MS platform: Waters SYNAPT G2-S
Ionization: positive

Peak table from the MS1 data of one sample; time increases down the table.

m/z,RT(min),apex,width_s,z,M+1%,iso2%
431.187,5.03,2.0e3,16,-,-,-
328.212,5.03,1.9e3,16,-,-,-
250.900,5.03,1.3e3,116,1,20,-
341.120,5.03,1.3e3,16,-,-,-
383.131,5.03,1.3e3,25,-,-,-
219.175,5.03,1.1e3,21,-,-,-
222.110,5.03,6.8e2,16,-,-,-
237.934,5.03,5.9e2,68,-,-,-
261.148,5.03,4.8e2,36,-,-,-
411.235,5.03,4.8e2,31,-,-,-
195.066,5.03,4.3e2,33,-,-,-
261.133,5.03,4.2e2,28,-,-,-
405.113,5.03,3.7e2,28,-,-,-
181.086,5.11,2.3e3,20,-,-,-
409.183,5.11,1.8e3,25,-,-,-
125.987,5.11,1.2e3,236,-,-,-
269.911,5.11,9.6e2,69,-,-,-
286.921,5.11,7.1e2,77,-,-,-
156.891,5.11,5.2e2,61,-,-,-
307.860,5.11,4.9e2,36,-,-,-
247.894,5.11,3.7e2,40,-,-,-
109.066,5.11,3.4e2,28,-,-,-
261.112,5.11,2.9e2,28,-,-,-
265.116,5.11,1.9e2,31,-,-,-
235.169,5.17,2.1e3,13,-,-,-
245.895,5.17,1.7e3,76,-,-,-
217.159,5.17,1.6e3,16,-,-,-
131.049,5.17,1.5e3,25,-,-,-
151.923,5.17,1.5e3,93,-,-,-
455.184,5.17,6.6e2,35,-,-,-
223.907,5.17,4.1e2,53,-,-,-
156.043,5.17,4.1e2,53,-,-,-
288.920,5.17,2.7e2,49,-,-,-
208.944,5.25,1.9e3,113,-,-,-
126.972,5.25,1.8e3,210,-,-,-
167.918,5.25,1.5e3,174,-,-,-
158.962,5.25,1.1e3,169,-,-,-
114.972,5.25,8.8e2,185,-,-,-
197.917,5.25,5.6e2,44,-,-,-
192.921,5.25,4.3e2,64,-,-,-
